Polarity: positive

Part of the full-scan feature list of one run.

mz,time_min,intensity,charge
101.009,13.28,1.2e1,-
101.508,13.29,1.3e1,-
145.954,13.30,3.4e1,-
100.013,13.30,1.7e1,-
340.354,13.31,4.2e1,1
110.017,13.31,3.7e1,-
112.517,13.31,3.6e1,-
113.966,13.31,2.7e1,-
140.998,13.32,4.7e1,-
297.236,13.32,1.2e1,-
111.975,13.32,1.1e1,-
100.958,13.33,1.0e1,-
223.990,13.34,4.1e1,-
154.972,13.34,3.3e1,-
117.960,13.34,1.5e1,-
114.018,13.35,1.3e1,-
241.883,13.36,3.1e1,-
178.991,13.36,1.5e1,-
243.881,13.37,2.7e1,-
284.908,13.37,1.7e1,-
130.968,13.37,1.2e1,-
182.967,13.38,6.5e1,-
341.264,13.42,1.2e1,-
130.964,13.42,1.1e1,-
243.885,13.43,4.2e1,-
113.015,13.43,3.4e1,-
526.423,13.43,1.0e1,-
158.962,13.44,3.6e1,-
154.969,13.44,2.9e1,-
245.880,13.45,1.6e1,-
182.962,13.46,6.6e1,-
140.993,13.46,4.4e1,-
142.987,13.46,1.8e1,-
137.959,13.46,1.4e1,-
178.990,13.47,1.8e1,-
450.411,13.47,1.1e1,-
113.963,13.48,3.3e1,-
145.952,13.48,3.2e1,-
128.953,13.48,1.2e1,-
541.176,13.48,1.2e1,-
312.263,13.50,3.0e1,-
154.970,13.50,2.9e1,-
183.962,13.51,1.3e1,-
113.012,13.52,4.0e1,-
142.991,13.52,2.8e1,-
128.950,13.52,1.4e1,-
145.956,13.54,2.9e1,-
284.909,13.54,1.9e1,-
182.965,13.55,6.5e1,-
141.960,13.55,5.3e1,-
114.012,13.55,1.2e1,-
243.884,13.56,4.5e1,-
110.019,13.56,3.0e1,-
117.956,13.56,1.5e1,-
100.962,13.56,1.0e1,-
165.985,13.56,2.6e1,-
101.071,13.56,2.6e1,-
447.246,13.58,4.0e1,-
142.988,13.59,2.1e1,-
125.965,13.59,1.4e1,-
550.539,13.59,1.1e1,-
113.960,13.60,2.0e1,-
465.262,13.61,5.5e1,-
113.966,13.61,2.7e1,-
537.192,13.61,1.8e1,-
100.011,13.61,1.9e1,-
128.953,13.61,1.8e1,-
101.006,13.62,1.4e1,-
196.001,13.62,1.3e1,-
290.604,13.62,1.1e1,-
146.981,13.65,1.1e1,-
141.983,13.66,4.9e1,-
112.516,13.66,3.8e1,-
527.240,13.66,1.3e1,-
186.979,13.67,4.9e1,-
125.981,13.67,1.1e1,-
447.253,13.67,4.4e1,-
466.262,13.67,1.5e1,-
313.904,13.67,1.2e1,-
183.956,13.67,1.1e1,-
505.244,13.68,6.8e1,-
140.998,13.68,4.5e1,-
100.015,13.70,1.9e1,-
101.508,13.71,1.5e1,-
465.263,13.72,4.7e1,-
145.954,13.72,3.3e1,-
302.973,13.72,1.9e1,-
113.015,13.73,3.9e1,-
142.989,13.73,2.1e1,-
531.370,13.73,1.0e1,-
115.965,13.74,3.3e1,-
483.272,13.74,2.2e1,-
115.963,13.75,3.2e1,-
113.969,13.75,1.5e1,-
140.947,13.75,1.2e1,-
448.263,13.75,1.1e1,-
138.975,13.76,1.5e1,-
101.008,13.76,1.4e1,-
223.987,13.77,4.4e1,-
158.966,13.77,3.3e1,1
302.980,13.77,1.7e1,-
578.181,13.77,1.7e1,-
438.405,13.77,1.7e1,-
110.021,13.78,2.1e1,-
110.977,13.78,1.2e1,-
243.887,13.79,4.2e1,-
550.529,13.79,1.6e1,-
101.506,13.79,1.2e1,-
100.010,13.80,2.2e1,-
450.413,13.80,1.3e1,-
592.577,13.80,1.0e1,-
165.987,13.81,2.6e1,-
101.069,13.81,2.5e1,-
154.974,13.83,1.9e1,-
114.014,13.83,1.3e1,-
140.997,13.84,4.9e1,-
465.262,13.84,4.5e1,-
241.885,13.84,2.8e1,-
156.986,13.84,1.6e1,-
478.438,13.84,1.0e1,-
143.958,13.85,7.1e1,-
447.250,13.85,3.9e1,-
110.017,13.85,2.7e1,-
541.179,13.85,1.6e1,-
244.886,13.85,1.1e1,-
112.519,13.86,3.6e1,-
145.953,13.87,3.5e1,-
312.262,13.87,3.4e1,-
634.624,13.87,1.4e1,-
114.073,13.87,1.2e1,-
399.306,13.88,1.7e1,-
290.607,13.88,1.2e1,-
141.955,13.89,3.8e1,-
245.881,13.89,2.7e1,-
550.523,13.89,1.3e1,-
534.497,13.90,1.0e1,-
570.457,13.91,1.3e1,-
483.269,13.93,2.6e1,-
165.984,13.93,1.9e1,-
429.314,13.93,1.6e1,-
156.989,13.93,1.5e1,-
144.980,13.93,1.4e1,-
506.257,13.94,2.4e1,-
101.506,13.94,1.9e1,-
114.015,13.94,1.2e1,-
592.574,13.94,1.0e1,-
243.884,13.95,4.9e1,-
137.966,13.95,1.8e1,-
526.434,13.95,1.6e1,-
114.071,13.95,1.2e1,-
578.574,13.96,1.0e1,-
140.992,13.97,4.8e1,-
541.185,13.97,1.8e1,-
448.259,13.97,1.1e1,-
707.477,13.98,1.3e1,-
465.260,13.99,5.3e1,-
539.191,13.99,4.5e1,-
494.474,13.99,1.0e1,-
241.881,14.00,2.3e1,-
183.964,14.00,1.4e1,-
302.974,14.00,1.3e1,-
447.245,14.01,3.9e1,-
270.098,14.01,1.8e1,-
290.610,14.01,1.7e1,-
144.982,14.01,1.4e1,-
142.989,14.03,2.4e1,-
450.381,14.03,1.4e1,-
223.987,14.04,4.5e1,-
145.957,14.04,3.7e1,-
140.993,14.05,4.8e1,-
632.605,14.05,1.1e1,-
574.545,14.05,1.1e1,-
479.420,14.07,1.0e1,-
575.421,14.08,2.7e1,-
141.954,14.08,2.2e1,-
141.986,14.09,4.4e1,-
113.017,14.09,3.5e1,-
113.964,14.09,2.1e1,-
480.444,14.09,1.8e1,1
578.560,14.09,1.4e1,-
138.974,14.10,2.1e1,-
564.559,14.10,2.0e1,-
536.515,14.10,1.6e1,-
243.886,14.11,5.4e1,-
137.964,14.11,1.7e1,-
140.996,14.12,4.2e1,-
186.980,14.12,4.0e1,-
550.529,14.12,1.8e1,-
101.009,14.12,1.4e1,-
576.545,14.15,1.7e1,-
100.957,14.15,1.6e1,-
590.567,14.15,1.5e1,-
156.990,14.15,1.3e1,-
178.989,14.15,1.1e1,-
223.990,14.16,4.7e1,-
279.227,14.16,2.3e1,-
566.561,14.16,1.9e1,-
466.437,14.16,1.9e1,-
596.625,14.16,1.0e1,-
454.436,14.16,1.7e1,-
